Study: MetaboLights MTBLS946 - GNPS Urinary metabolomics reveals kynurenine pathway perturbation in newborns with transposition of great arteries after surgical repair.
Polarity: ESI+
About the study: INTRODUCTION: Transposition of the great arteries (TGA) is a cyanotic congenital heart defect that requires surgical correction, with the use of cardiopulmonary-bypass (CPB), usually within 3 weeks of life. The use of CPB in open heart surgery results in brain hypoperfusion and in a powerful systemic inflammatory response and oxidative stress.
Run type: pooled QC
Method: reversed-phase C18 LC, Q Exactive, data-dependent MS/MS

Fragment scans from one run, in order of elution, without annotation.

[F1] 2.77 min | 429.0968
56.9656 100
192.0330 91
210.0436 83
236.0228 77
254.0333 63
162.0225 19
174.0224 14
327.1013 14
163.0065 10
228.0542 9
218.0121 9
165.0222 8
193.0366 6
180.0332 6
237.0263 6
181.0171 5
255.0366 5
211.0470 4
105.0338 3
178.0176 3
67.9814 2
160.0067 2
250.0388 2
397.0699 2
70.9811 2
328.1032 2
118.0653 2
183.0326 2
272.0437 2
309.0923 2
224.0597 2
164.0381 1
83.9765 1
268.0480 1
197.0127 1
179.0017 1

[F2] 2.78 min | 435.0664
118.0654 100
105.0339 41
319.0556 33
230.0291 28
248.0393 19
273.9773 11
216.0136 9
234.0236 8
274.0189 7
201.9979 7
119.0688 7
320.0576 6
105.0445 5
246.0241 5
56.9656 5
229.9906 4
116.9664 4
192.0331 4
130.9820 4
229.0359 4
80.9457 4
231.0309 4
95.0495 3
91.0547 3
204.9975 3
210.0436 3
116.0500 3
204.0134 3
114.0376 3
347.0429 3
318.0588 2
192.9972 2
106.0372 2
260.0026 2
134.0606 2
236.0227 2

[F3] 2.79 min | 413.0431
118.0653 100
105.0339 68
311.1239 34
150.9839 22
208.0056 21
329.1342 12
105.0445 12
91.0549 10
325.0626 9
194.0665 8
268.0420 8
95.0496 6
56.9657 6
77.0391 6
343.0731 6
119.0687 5
254.0337 4
81.0341 4
192.0333 4
312.1264 4
182.9740 4
101.9640 3
212.0770 3
106.0371 3
210.0438 3
55.9352 3
236.0229 3
130.0654 3
209.9837 2
177.9946 2
106.0655 2
176.0558 2
341.0596 2
293.1134 2
189.0165 2
301.1406 2

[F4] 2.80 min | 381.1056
118.0654 100
105.0339 48
56.9656 40
311.1226 15
105.0448 15
91.0547 13
202.0479 12
192.0336 10
210.0441 9
95.0496 9
84.0813 8
329.1349 8
158.9278 8
204.9323 8
194.0667 7
186.9230 7
77.0393 6
254.0337 6
212.0771 6
84.9601 5
312.1269 4
236.0240 4
114.0372 4
119.0688 4
130.9328 4
106.0371 3
176.9390 3
254.1960 3
314.8748 3
129.0706 3
132.8482 3
140.0807 3
162.0238 3
189.8619 3

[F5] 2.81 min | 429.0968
56.9656 100
192.0330 87
210.0436 72
254.0334 62
236.0227 62
327.1007 15
162.0226 13
350.8757 13
378.8707 13
174.0230 12
163.0072 8
228.0544 8
368.8877 7
165.0223 6
105.0336 6
218.0113 5
211.0480 5
224.0294 4
180.0331 4
181.0165 4
257.0336 4
84.9603 4
237.1208 4
255.0359 4
237.0283 4
85.0965 3
87.9577 3

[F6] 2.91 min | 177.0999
56.9656 100
84.9603 57
91.0547 41
65.0393 13
59.9310 9
57.9356 8
67.9250 6
66.9391 5
102.9705 5
71.9526 5
88.0222 5
55.9352 4
58.0660 4
118.9686 3
51.9408 3
98.9870 3
60.9389 3
72.9379 3
56.9430 3
58.9435 3
65.9400 3
70.9811 2
82.9339 2
116.9721 2
105.0451 2
116.9975 2
72.9989 2
68.9329 2
92.0579 2
90.0179 2
51.0238 2
119.9624 1
69.0706 1
55.0551 1
142.0180 1
103.0543 1

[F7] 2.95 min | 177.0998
56.9656 100
84.9602 63
91.0547 26
59.9310 10
65.0393 9
67.9250 8
57.9356 7
102.9706 6
88.0221 6
66.9390 6
58.0660 6
71.9526 6
55.9352 5
69.0707 3
60.9388 3
51.9408 3
56.9430 3
116.9719 3
98.9871 3
72.9378 3
58.9434 2
65.9399 2
82.9338 2
72.9988 2
116.9974 2
118.9674 2
68.9328 2
55.0550 2
119.9623 2
73.0654 2
70.9812 2
70.0739 2
105.0451 2
95.0494 2
53.0030 1
67.9355 1

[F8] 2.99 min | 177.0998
56.9656 100
84.9602 64
91.0547 21
59.9310 11
102.9706 8
57.9356 8
67.9250 8
65.0394 7
88.0221 6
71.9526 6
55.9352 6
66.9390 5
98.9870 4
58.0660 4
51.9409 4
60.9388 3
72.9378 3
56.9429 3
118.9674 3
116.9723 3
72.9988 3
116.9975 3
58.9434 2
65.9400 2
119.9624 2
68.9329 2
70.9811 2
105.0452 2
82.9338 2
90.9482 2
153.9695 2
90.0178 2
51.0237 2
70.0658 1
118.9547 1
119.0490 1

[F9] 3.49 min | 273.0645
56.9656 100
119.0017 27
163.0276 24
100.9913 20
84.9602 6
145.0172 5
139.0065 5
137.0120 5
159.0327 4
98.9757 4
70.9811 4
141.0220 3
181.0377 3
202.9120 2
157.0173 2
80.9457 2
161.0124 2
168.9252 1
172.9231 1
258.9373 1
154.9129 1
185.0124 1
55.9352 1
116.9857 1
177.0436 1

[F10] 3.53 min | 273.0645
56.9656 100
119.0018 26
163.0276 23
100.9914 18
145.0172 6
139.0066 6
84.9603 5
137.0121 5
98.9758 4
181.0383 4
141.0222 4
159.0327 4
70.9812 3
55.9352 2
157.0175 2
190.9340 2
80.9456 1
168.9251 1
258.9377 1
161.0123 1
202.9108 1

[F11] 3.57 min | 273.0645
56.9656 100
84.9603 19
119.0018 18
163.0279 15
100.9914 13
130.9819 7
80.9457 6
55.9352 6
144.9973 5
168.9252 5
116.9665 4
172.9244 4
190.9338 4
145.0173 4
98.9561 4
70.9810 3
137.0116 3
141.0221 3
202.9119 3
139.0065 2
98.9754 2
246.7880 2
192.9387 2
128.0071 2
60.0426 2
54.0813 2
160.9684 2
70.0655 2

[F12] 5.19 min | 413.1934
413.1927 100
130.0652 56
370.9113 7
398.1524 7
260.1413 7

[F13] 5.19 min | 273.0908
56.9656 100
259.0752 42
230.0490 20
130.0650 15
186.0226 13
248.0594 10
130.0178 10
206.0488 9
204.0327 9
218.0489 9
85.0290 8
241.0644 8
188.0375 7
84.9601 6
97.9917 5
260.0785 5
55.9352 5
261.0544 4
257.0594 4
148.0284 4
202.0174 3
168.9245 3
184.0071 3
70.9812 3
187.0448 3
189.0431 3
161.0661 3
200.0389 3
71.9525 2
220.0284 2
91.0550 2
145.0347 2
116.9663 2
217.0637 2
144.0807 2
105.0452 2

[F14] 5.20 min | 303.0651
56.9656 100
97.9918 50
230.0487 43
116.0021 32
142.0174 20
248.0595 14
185.0121 13
160.0280 13
203.0224 13
139.0066 10
134.0125 8
130.0652 7
141.0223 7
143.0015 6
109.9916 6
161.0123 6
159.0329 5
115.0069 5
142.9890 5
231.0522 4
259.0754 4
128.0021 4
186.0226 3
221.0329 3
124.0071 2
204.0333 2
157.0173 2
71.9524 2
120.0327 2
249.0630 2
84.9601 2
167.0017 2
70.9811 2
178.0389 2
184.0069 1
179.0232 1

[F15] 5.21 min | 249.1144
160.0952 100
116.0576 93
147.0634 90
131.0685 79
133.0842 75
115.0545 57
119.0689 56
130.0652 51
146.0599 50
92.0580 44
91.0548 44
117.0577 44
132.0808 43
159.0916 42
118.0608 41
171.0633 39
143.0682 31
189.0739 25
145.0842 25
118.0658 23
144.0762 21
142.0655 13
104.0579 13
170.0599 12
105.0451 11
103.0548 10
161.0983 10
161.0790 10
148.0664 9
89.0390 8
234.9513 7
90.0424 7
106.0484 7
95.0496 7
134.0875 6
170.0790 6

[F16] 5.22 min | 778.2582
531.1546 100
259.0752 83
532.1578 51
241.0645 36
230.0487 20
260.0785 16
303.0649 10
277.0857 7
242.0679 7
285.0542 6
97.9918 6
248.0591 4
443.1346 4
533.1604 4
231.0522 3
408.1049 3
142.0173 3
109.9917 2
487.1642 2
159.0915 2
444.1380 2
304.0674 2
116.0021 2
212.0377 2
278.0882 2
489.1443 1
321.0756 1
261.0542 1
286.0574 1
273.0908 1
247.1074 1
488.1697 1
124.0072 1

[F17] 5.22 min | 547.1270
275.0472 100
257.0367 43
243.0977 39
157.9898 28
289.0267 26
130.0652 25
159.0916 24
386.1201 23
261.1082 23
144.0808 23
131.9742 15
231.0208 12
274.0381 12
273.0312 11
257.0619 11
132.0807 11
225.0868 9
188.0155 9
118.0351 8
276.0505 8
100.0247 8
298.1396 7
427.2037 6
113.9638 6
316.1502 6
216.0097 6
515.1776 5
143.0729 5
170.0600 5
214.0316 4
256.0277 4
132.9584 4
269.0908 4
176.0005 3
187.0924 3
258.0402 3

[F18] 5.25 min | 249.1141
160.0951 100
147.0633 89
116.0576 88
131.0685 78
133.0842 71
119.0688 56
115.0544 55
130.0651 48
146.0598 46
92.0580 42
91.0548 42
117.0577 40
159.0916 40
132.0808 40
118.0608 40
171.0633 38
143.0682 30
145.0842 24
118.0657 22
189.0738 22
144.0764 17
142.0654 14
104.0579 13
170.0600 10
161.0790 9
103.0548 9
161.0983 9
148.0662 9
105.0451 8
89.0389 6
106.0483 6
170.0791 6
95.0496 6
90.0424 6
77.0392 5
134.0876 5

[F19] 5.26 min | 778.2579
531.1545 100
259.0751 60
241.0645 50
532.1577 49
230.0486 19
260.0784 11
303.0649 9
242.0678 8
285.0540 8
97.9918 6
443.1361 4
533.1592 4
277.0853 4
408.1046 3
231.0519 3
109.9916 3
248.0588 3
142.0175 2
487.1651 2
212.0376 2
159.0917 2
116.0020 2
444.1354 2
304.0685 2
489.1432 2
261.0544 1
247.1077 1
124.0070 1
286.0580 1
130.0651 1

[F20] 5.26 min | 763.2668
517.1681 100
516.1794 31
243.0975 15
244.0996 14
518.1705 13
245.0955 11
515.1770 11
130.0651 9
387.1208 8
388.1182 8
262.1098 8
261.1082 7
289.0760 7
476.1392 7
430.1331 7
263.1058 6
307.0865 5
386.1141 5
159.0915 5
303.0912 5
348.1128 4
179.0605 4
412.1217 3
225.0869 3
302.1075 3
414.1389 3
226.0891 3
458.1291 2
448.1446 2
275.0967 2
257.0618 2
170.0598 2
227.0847 2
432.1489 2
261.0811 2
299.1415 2

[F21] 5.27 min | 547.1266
275.0472 100
257.0370 44
243.0975 28
289.0268 26
157.9898 25
159.0916 19
144.0806 18
130.0651 18
261.1081 17
386.1201 16
131.9742 13
231.0210 10
274.0385 10
273.0311 9
132.0808 9
276.0502 8
257.0619 8
188.0156 7
216.0104 6
225.0865 6
118.0351 6
298.1392 5
427.2022 5
100.0260 5
214.0311 5
515.1776 5
113.9654 4
269.0902 4
143.0729 4
258.0399 4
316.1506 3
170.0598 3
132.9583 3
255.0207 3
174.0002 3
319.0375 3

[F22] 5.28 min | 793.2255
275.0471 100
547.1271 78
257.0366 71
274.0389 27
456.1238 27
459.1493 25
289.0268 20
503.1364 19
457.1268 13
548.1298 13
256.0281 12
231.0213 11
273.0302 9
502.1296 7
430.0846 7
130.0651 7
276.0501 7
159.0917 6
529.1161 5
418.0690 5
258.0405 5
315.0663 5
228.0340 5
505.1166 5
546.1288 5
272.0234 4
261.0320 3
319.0374 3
157.9898 3
443.0930 3
460.1519 3
288.0195 3
290.0317 3
431.0871 3
255.0203 3
444.0930 2

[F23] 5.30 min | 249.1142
160.0951 100
116.0576 89
147.0634 87
131.0685 79
133.0842 75
119.0689 58
115.0545 55
146.0599 52
130.0652 48
91.0548 42
118.0608 42
159.0916 42
132.0808 42
117.0576 41
92.0580 40
171.0633 39
143.0682 30
145.0842 25
189.0738 24
118.0657 20
144.0762 19
142.0653 14
104.0578 12
170.0599 10
161.0789 10
103.0548 9
148.0661 9
161.0983 9
105.0451 9
89.0390 7
170.0791 7
106.0483 6
95.0496 6
134.0877 6
188.0704 6
90.0424 6

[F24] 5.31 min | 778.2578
531.1544 100
259.0751 71
532.1576 51
241.0644 36
230.0486 19
260.0783 14
303.0648 9
242.0677 7
277.0854 6
97.9917 6
285.0541 6
443.1356 4
533.1594 4
408.1043 3
248.0592 3
231.0516 3
142.0174 3
487.1634 2
109.9915 2
116.0021 2
444.1357 2
304.0685 2
159.0914 2
212.0377 2
261.0543 1
247.1073 1
130.0650 1
489.1441 1
321.0756 1

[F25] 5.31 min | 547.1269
275.0473 100
257.0367 43
243.0977 41
157.9898 25
289.0269 24
130.0652 23
159.0916 23
261.1082 22
144.0807 22
386.1203 20
131.9743 13
274.0390 12
231.0210 11
257.0618 10
132.0808 10
276.0505 9
273.0312 9
225.0869 8
515.1776 7
427.2014 7
188.0155 7
298.1400 7
118.0351 7
100.0247 6
216.0105 5
316.1498 4
170.0599 4
258.0395 4
113.9639 4
214.0306 4
244.1000 4
143.0732 4
456.1406 4
132.9584 4
187.0925 3
176.0005 3

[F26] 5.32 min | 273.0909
56.9656 100
85.0290 51
259.0753 47
130.0651 20
230.0487 17
186.0225 14
204.0331 12
130.0177 12
241.0643 12
218.0489 11
206.0487 10
188.0384 10
248.0595 9
55.0551 5
257.0596 5
261.0541 5
200.0387 5
202.0169 4
184.0068 4
260.0789 4
97.9918 4
148.0279 4
86.0324 3
217.0650 3
220.0278 3
115.0546 2
116.0023 2
70.9813 2
174.0222 2
57.0344 2
236.0594 2
55.9352 2
144.0796 2
103.0546 2
243.0436 2
222.0431 2

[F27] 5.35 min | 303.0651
56.9656 100
97.9917 84
230.0487 80
116.0021 62
142.0174 32
248.0589 30
160.0281 24
134.0124 18
130.0652 16
109.9915 10
142.9889 10
84.9602 9
115.0070 9
259.0754 8
186.0227 6
231.0518 6
128.0018 6
124.0070 4
70.9811 3
71.9526 3
120.0326 3
204.0339 3
184.0072 3
178.0384 3
202.0176 2
115.0548 2
160.9995 2
249.0614 2
212.0380 2
215.0491 2
131.0688 2
102.0225 2
174.0441 2
218.0477 2
245.0975 2
55.9352 2

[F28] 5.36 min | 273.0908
56.9656 100
85.0290 41
259.0750 41
130.0650 18
84.9602 17
230.0491 17
55.0551 12
186.0223 11
204.0333 10
206.0492 9
218.0483 9
241.0651 9
188.0384 7
130.0173 7
248.0593 7
55.9352 6
168.9258 6
80.9456 4
105.0450 4
172.9233 4
257.0601 4
190.9345 4
148.0280 4
186.9357 4
260.0785 4
261.0573 4
184.0071 3
200.0386 3
202.0172 3
202.9104 3
173.0374 3
116.9664 3
103.0549 3
243.0439 3
112.0075 3
97.9915 3

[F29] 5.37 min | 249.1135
234.9513 100
160.0952 98
147.0634 86
116.0576 82
131.0686 77
133.0842 72
130.0651 58
115.0545 56
119.0689 51
91.0548 48
146.0598 47
92.0580 44
159.0916 43
132.0808 41
174.9850 41
117.0575 37
56.9656 37
84.9602 36
118.0606 35
171.0633 33
143.0681 31
218.9564 26
189.0737 25
118.0659 25
156.9744 23
145.0841 22
144.0766 18
58.9612 15
142.0651 13
103.0548 13
161.0988 12
105.0451 11
161.0791 11
104.0578 11
95.0495 11
235.9501 9

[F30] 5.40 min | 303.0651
56.9656 100
84.9602 74
230.0490 50
97.9918 43
116.0019 26
142.0175 18
160.0281 14
260.9328 12
134.0115 10
58.9613 9
248.0592 9
288.9263 8
115.0069 8
198.9343 7
109.9916 7
119.9515 6
56.9378 5

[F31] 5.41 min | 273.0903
56.9656 100
55.0551 60
84.9602 58
173.0379 46
97.0287 35
85.0289 33
190.9342 22
55.9351 21
172.9229 17
168.9252 17
182.9408 15
145.0061 15
202.9114 14
125.0962 13
80.9458 12
130.9821 11
171.0216 11
154.9124 10
200.9186 10
97.1014 10
140.1072 9
67.0551 9
124.1119 9
116.9663 9
227.0863 9
258.9371 8
53.0395 7
79.0548 7
77.0176 7
69.0705 7
265.7964 7
110.0606 6
107.0856 6
102.0888 6
75.9015 6
90.9477 6

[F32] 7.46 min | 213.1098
84.9603 100
56.9656 77
168.9743 12
105.0452 11
102.9706 9
174.9853 7
158.9900 7
152.9526 7
55.9352 7
88.0762 6
78.9977 6
60.9585 5
95.0495 5
134.9423 5
71.9526 5
161.9580 5
122.9692 5
55.0551 5
70.0659 4
88.9533 4
63.9431 4
60.9874 4
51.0238 4
70.9812 4
97.0078 4
104.9587 4
77.0391 3
91.0549 3
79.0549 3
140.9791 3
170.9626 3
53.0394 3
130.9818 3
67.0550 2
156.9745 2
128.0623 2

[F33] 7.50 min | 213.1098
84.9603 100
56.9656 76
168.9743 17
105.0452 11
102.9706 11
158.9902 9
174.9848 8
88.0762 8
95.0495 8
55.9351 7
152.9526 6
78.9976 6
122.9691 6
55.0551 6
134.9423 5
104.9587 4
97.0079 4
63.9430 4
71.9527 4
161.9583 4
60.9874 4
77.0392 4
60.9585 4
67.0550 4
91.0546 4
116.9666 4
170.9634 3
88.9532 3
53.0394 3
51.0238 3
70.0658 3
140.9792 3
115.0545 3
130.9817 3
80.9456 2
70.9811 2

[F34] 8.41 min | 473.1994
473.1989 100
142.9385 18
123.0415 2
345.1506 1
361.8066 1
63.9074 1
60.0087 1

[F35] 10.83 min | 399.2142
399.2168 100
142.9388 10
56.9657 4
123.0420 4
64.9784 3
84.9602 3
71.0863 3
55.0552 3
318.2821 2
369.1225 2
119.9898 2
96.9151 2
57.0707 2

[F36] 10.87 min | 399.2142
399.2168 100
142.9383 15
123.0421 4
56.9658 3
84.9601 3
107.9125 2
71.0862 2
81.0650 2
57.0709 2
55.0552 2
81.9757 2
62.0248 2
62.9426 2
54.9045 2

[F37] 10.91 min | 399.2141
142.9387 100
56.9656 35
71.0862 24
123.0418 17
101.0598 15
85.1019 15
341.1348 13
64.9785 11
57.0709 11
90.9771 10
62.0048 9

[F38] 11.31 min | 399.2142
399.2189 100
142.9386 32
223.1677 10
56.9656 8
123.0418 7
69.0707 6
71.0862 6
101.0605 5
57.0707 5
64.9784 4
55.0550 4
54.9900 4
59.0502 3

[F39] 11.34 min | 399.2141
399.2191 100
142.9387 23
123.0415 8
71.0863 7
56.9657 6
64.9781 6
95.0861 4
57.0707 4
223.1674 4
126.9172 4
113.0723 4
143.0624 3

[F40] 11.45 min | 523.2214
477.1790 100
84.9602 79
429.1578 59
447.1684 42
383.1521 32
459.1676 32
401.1630 30
495.1891 27
419.1736 20
365.1421 18
98.9757 17
478.1827 16
395.1528 16
56.9656 15
353.1422 13
413.1628 10
417.1583 10
371.1526 8
124.9910 7
335.1312 7
448.1714 7
399.1479 7
351.1274 7
261.0800 7
377.1424 7
235.0638 6
110.9754 6
430.1623 6
143.0018 6
491.1947 6
263.0572 5
243.0691 5
217.0536 5
411.1488 5
114.9704 5
245.0479 5
